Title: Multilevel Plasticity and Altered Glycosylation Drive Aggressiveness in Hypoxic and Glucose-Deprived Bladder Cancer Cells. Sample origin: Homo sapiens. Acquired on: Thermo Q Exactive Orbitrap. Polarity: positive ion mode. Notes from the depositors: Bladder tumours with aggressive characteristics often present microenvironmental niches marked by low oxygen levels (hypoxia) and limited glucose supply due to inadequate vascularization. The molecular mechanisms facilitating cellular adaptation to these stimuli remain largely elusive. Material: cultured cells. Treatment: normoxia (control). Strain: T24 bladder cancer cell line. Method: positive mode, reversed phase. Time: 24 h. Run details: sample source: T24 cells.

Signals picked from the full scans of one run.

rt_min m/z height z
4.60 178.159 6.1e4 -
4.62 157.049 9.7e4 -
4.62 217.047 7.5e4 -
4.62 91.055 7.2e4 -
4.62 115.958 6.7e4 -
4.62 192.976 5.4e4 -
4.64 88.510 3.1e5 -
4.64 165.051 1.0e5 -
4.64 190.122 8.7e4 -
4.64 221.944 6.1e4 -
4.66 178.123 1.9e5 -
4.66 178.991 1.8e5 -
4.66 417.846 1.2e5 -
4.66 172.977 6.5e4 -
4.66 140.115 5.7e4 -
4.69 286.892 3.4e5 -
4.69 82.023 2.8e5 -
4.69 327.918 2.5e5 -
4.69 113.970 1.3e5 -
4.69 197.037 1.1e5 -
4.69 183.138 6.3e4 -
4.71 200.083 1.1e5 -
4.71 165.127 6.4e4 -
4.71 117.006 6.1e4 -
4.73 124.044 1.5e5 -
4.73 141.051 1.5e5 -
4.73 251.125 1.4e5 -
4.73 131.086 8.4e4 -
4.73 206.117 8.1e4 -
4.73 537.166 7.9e4 -
4.73 146.039 7.3e4 -
4.73 101.080 6.2e4 -
4.75 182.992 1.6e5 -
4.75 97.065 1.3e5 -
4.75 152.039 9.2e4 -
4.75 166.022 8.5e4 -
4.75 178.946 8.4e4 -
4.75 80.025 7.3e4 -
4.77 127.982 8.1e4 -
4.77 281.094 7.3e4 -
4.77 149.060 6.4e4 -
4.79 90.009 3.2e5 -
4.79 154.997 1.7e5 -
4.79 125.982 6.2e4 -
4.79 163.991 6.2e4 -
4.79 109.084 5.9e4 -
4.79 164.115 5.7e4 -
4.81 83.518 1.1e5 -
4.81 329.933 9.2e4 -
4.81 129.127 8.5e4 -
4.81 125.991 6.9e4 -
4.81 124.076 6.9e4 -
4.81 143.045 6.9e4 -
4.81 183.051 6.7e4 -
4.81 219.113 6.4e4 -
4.81 114.096 5.8e4 -
4.83 296.965 1.3e5 -
4.83 117.091 7.9e4 -
4.83 247.206 7.0e4 -
4.83 91.055 5.9e4 -
4.83 205.159 5.6e4 -
4.85 164.126 7.1e4 -
4.85 240.180 5.4e4 -
4.88 197.001 3.3e5 -
4.88 85.085 3.1e5 -
4.88 261.888 5.3e4 -
4.90 362.326 2.0e5 -
4.90 150.091 1.0e5 -
4.90 130.043 7.1e4 -
4.90 295.968 6.8e4 -
4.90 172.977 6.3e4 -
4.90 149.117 6.0e4 -
4.92 90.009 3.2e5 -
4.92 135.979 2.3e5 -
4.92 290.269 1.3e5 -
4.92 148.475 8.8e4 -
4.92 97.534 7.8e4 -
4.92 129.054 6.4e4 -
4.92 93.070 5.9e4 -
4.92 74.531 5.8e4 -
4.92 186.981 5.6e4 -
4.94 174.092 1.6e5 -
4.94 186.222 7.3e4 -
4.94 221.944 6.2e4 -
4.94 142.994 5.2e4 -
4.96 199.180 1.8e5 -
4.96 302.144 1.5e5 -
4.96 224.012 1.4e5 -
4.96 139.020 1.1e5 -
4.96 156.984 9.5e4 -
4.96 185.154 9.2e4 -
4.96 237.185 5.4e4 -
4.98 232.967 1.0e5 -
4.98 205.972 8.3e4 -
4.98 318.118 7.4e4 -
4.98 179.985 7.0e4 -
4.98 104.009 6.8e4 -
4.98 189.110 5.9e4 -
5.00 267.079 1.6e5 -
5.00 243.922 1.3e5 -
5.00 302.914 8.2e4 -
5.00 105.034 7.1e4 -
5.00 83.050 6.7e4 -
5.00 149.953 6.2e4 -
5.02 154.984 1.3e5 -
5.02 113.960 1.3e5 -
5.02 167.143 1.0e5 -
5.02 158.986 9.0e4 -
5.02 136.005 8.4e4 -
5.02 146.961 6.7e4 -
5.02 110.016 6.4e4 -
5.04 90.009 2.6e5 -
5.04 168.980 8.4e4 -
5.04 101.080 5.9e4 -
5.06 113.931 1.4e5 -
5.06 154.938 1.3e5 -
5.06 136.038 1.1e5 -
5.06 109.990 9.7e4 -
5.06 99.513 8.5e4 -
5.06 182.977 6.1e4 -
5.06 102.007 5.9e4 -
5.06 98.487 5.5e4 -
5.09 178.032 1.4e5 -
5.09 288.289 1.2e5 -
5.09 157.083 1.1e5 -
5.09 141.127 7.6e4 -
5.09 181.159 5.7e4 -
5.11 136.016 1.9e5 -
5.11 128.514 9.7e4 -
5.11 163.991 7.8e4 -
5.11 91.055 7.4e4 -
5.11 167.982 7.0e4 -
5.11 191.978 6.3e4 -
5.11 289.927 6.0e4 -
5.11 124.076 6.0e4 -
5.11 192.976 5.8e4 -
5.13 317.115 3.2e5 -
5.13 181.028 1.9e5 -
5.13 190.123 9.8e4 -
5.13 379.084 7.3e4 -
5.13 288.906 6.0e4 -
5.13 189.164 5.9e4 -
5.15 155.001 8.2e4 -
5.15 401.874 7.8e4 -
5.15 172.977 6.9e4 -
5.15 213.983 5.7e4 -
5.17 177.164 1.3e5 -
5.17 113.968 1.2e5 -
5.17 256.263 1.2e5 -
5.17 148.474 9.4e4 -
5.19 115.964 1.9e5 -
5.19 105.492 9.6e4 -
5.19 110.051 7.8e4 -
5.19 126.024 6.2e4 -
5.19 183.051 6.2e4 -
5.19 253.180 5.8e4 -
5.21 90.009 2.6e5 -
5.21 113.997 1.3e5 -
5.21 197.154 1.1e5 -
5.21 126.091 1.1e5 -
5.21 98.516 9.3e4 -
5.21 179.143 8.1e4 -
5.21 149.030 6.7e4 -
5.23 103.132 3.4e5 -
5.23 240.099 1.1e5 -
5.23 156.011 9.7e4 -
5.23 170.154 6.8e4 -
5.23 127.954 6.7e4 -
5.25 184.073 1.2e5 -
5.25 134.097 8.0e4 -
5.25 247.602 6.4e4 -
5.25 182.977 6.3e4 -
5.27 196.017 2.8e5 -
5.27 211.169 1.2e5 -
5.27 175.148 8.1e4 -
5.27 237.185 7.4e4 -
5.27 189.110 5.6e4 -
5.27 146.039 5.4e4 -
5.30 266.151 2.1e5 -
5.30 242.284 1.7e5 -
5.30 296.971 9.8e4 -
5.30 126.005 8.1e4 -
5.30 186.981 6.7e4 -
5.30 140.488 6.6e4 -
5.30 124.076 6.3e4 -
5.30 241.068 5.7e4 -
5.32 193.159 1.5e5 -
5.32 214.253 1.4e5 -
5.32 155.043 1.1e5 -
5.32 233.967 8.2e4 -
5.32 234.204 7.4e4 -
5.32 249.185 6.9e4 -
5.34 115.964 1.7e5 -
5.34 173.079 1.4e5 -
5.34 215.125 9.3e4 -
5.34 99.513 8.1e4 -
5.34 281.094 7.7e4 -
5.34 196.004 6.7e4 -
5.36 200.996 2.1e5 -
5.36 94.547 1.4e5 -
